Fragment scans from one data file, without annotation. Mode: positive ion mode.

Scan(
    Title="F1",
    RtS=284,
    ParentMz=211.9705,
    moz=[183.976,211.971],
    abundance=[175,1000]
)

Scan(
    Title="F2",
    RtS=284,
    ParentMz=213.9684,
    moz=[104.049,105.057,122.060,185.974,213.969],
    abundance=[51,26,9,161,1000]
)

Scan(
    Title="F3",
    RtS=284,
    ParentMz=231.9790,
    moz=[185.974,213.969,231.979],
    abundance=[46,1000,236]
)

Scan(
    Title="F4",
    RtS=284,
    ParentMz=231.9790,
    moz=[213.969],
    abundance=[1000]
)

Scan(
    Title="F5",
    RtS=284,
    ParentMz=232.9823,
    moz=[186.977,213.969,214.972,232.982],
    abundance=[41,68,1000,225]
)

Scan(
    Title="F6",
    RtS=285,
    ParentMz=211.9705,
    moz=[183.976,211.971],
    abundance=[147,1000]
)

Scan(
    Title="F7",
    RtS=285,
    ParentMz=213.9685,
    moz=[104.049,105.057,185.974,213.969],
    abundance=[63,32,175,1000]
)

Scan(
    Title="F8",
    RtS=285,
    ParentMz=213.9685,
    moz=[185.974,213.969],
    abundance=[177,1000]
)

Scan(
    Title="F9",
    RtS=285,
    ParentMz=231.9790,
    moz=[185.974,213.969,231.979],
    abundance=[40,1000,245]
)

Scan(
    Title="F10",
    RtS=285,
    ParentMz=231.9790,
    moz=[213.969],
    abundance=[1000]
)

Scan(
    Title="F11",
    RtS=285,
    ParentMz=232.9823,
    moz=[186.977,213.968,214.972,232.982],
    abundance=[43,76,1000,222]
)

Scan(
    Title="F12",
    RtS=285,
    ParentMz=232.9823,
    moz=[214.972],
    abundance=[1000]
)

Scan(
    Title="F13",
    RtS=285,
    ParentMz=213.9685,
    moz=[211.971,213.968],
    abundance=[1000,904]
)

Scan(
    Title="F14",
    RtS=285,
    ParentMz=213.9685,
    moz=[104.050,105.057,185.974,213.969],
    abundance=[327,227,348,1000]
)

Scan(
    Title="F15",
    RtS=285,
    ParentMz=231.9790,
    moz=[104.049,105.057,185.974,213.969,231.979],
    abundance=[114,61,241,1000,64]
)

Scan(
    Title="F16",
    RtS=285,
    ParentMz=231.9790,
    moz=[213.969],
    abundance=[1000]
)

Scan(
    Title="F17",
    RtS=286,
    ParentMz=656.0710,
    moz=[156.995,621.034,639.044],
    abundance=[934,862,1000]
)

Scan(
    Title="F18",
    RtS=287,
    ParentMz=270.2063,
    moz=[270.206],
    abundance=[1000]
)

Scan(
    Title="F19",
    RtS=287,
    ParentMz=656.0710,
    moz=[156.996,621.034,639.045,656.071],
    abundance=[798,784,1000,306]
)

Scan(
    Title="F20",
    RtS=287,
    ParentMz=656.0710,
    moz=[156.995,621.034],
    abundance=[1000,871]
)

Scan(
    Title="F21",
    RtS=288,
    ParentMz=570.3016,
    moz=[99.044,100.047,101.048,570.302],
    abundance=[1000,267,90,442]
)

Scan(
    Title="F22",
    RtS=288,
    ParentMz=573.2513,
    moz=[573.252],
    abundance=[1000]
)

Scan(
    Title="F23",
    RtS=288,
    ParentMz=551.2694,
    moz=[551.269],
    abundance=[1000]
)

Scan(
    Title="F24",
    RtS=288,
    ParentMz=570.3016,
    moz=[202.078,203.081,551.270,568.296,570.302],
    abundance=[694,91,28,1000,63]
)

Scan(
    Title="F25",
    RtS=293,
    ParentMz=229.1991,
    moz=[211.971],
    abundance=[1000]
)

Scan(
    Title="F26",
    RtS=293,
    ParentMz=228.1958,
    moz=[95.085],
    abundance=[1000]
)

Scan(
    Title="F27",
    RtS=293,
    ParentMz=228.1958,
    moz=[228.196],
    abundance=[1000]
)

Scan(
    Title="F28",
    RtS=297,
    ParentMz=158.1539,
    moz=[102.091,158.154],
    abundance=[132,1000]
)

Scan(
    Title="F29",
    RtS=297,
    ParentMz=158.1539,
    moz=[158.096,158.154],
    abundance=[365,1000]
)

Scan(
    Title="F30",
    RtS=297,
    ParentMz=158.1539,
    moz=[158.154],
    abundance=[1000]
)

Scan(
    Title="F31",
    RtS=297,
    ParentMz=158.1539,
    moz=[158.096,158.154],
    abundance=[680,1000]
)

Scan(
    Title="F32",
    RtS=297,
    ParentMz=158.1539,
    moz=[102.091,158.154],
    abundance=[125,1000]
)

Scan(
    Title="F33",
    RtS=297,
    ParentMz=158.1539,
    moz=[158.096,158.154],
    abundance=[393,1000]
)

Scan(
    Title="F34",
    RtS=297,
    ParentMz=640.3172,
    moz=[640.317],
    abundance=[1000]
)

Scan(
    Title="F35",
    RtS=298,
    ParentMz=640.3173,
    moz=[99.044],
    abundance=[1000]
)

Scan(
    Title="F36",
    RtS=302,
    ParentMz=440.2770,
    moz=[184.073,440.277],
    abundance=[1000,469]
)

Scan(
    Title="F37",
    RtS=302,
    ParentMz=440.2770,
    moz=[440.277],
    abundance=[1000]
)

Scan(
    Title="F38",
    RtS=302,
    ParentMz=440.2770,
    moz=[184.073,440.277],
    abundance=[1000,450]
)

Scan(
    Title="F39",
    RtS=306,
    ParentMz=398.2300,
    moz=[257.211],
    abundance=[1000]
)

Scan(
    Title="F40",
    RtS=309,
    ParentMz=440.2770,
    moz=[440.277],
    abundance=[1000]
)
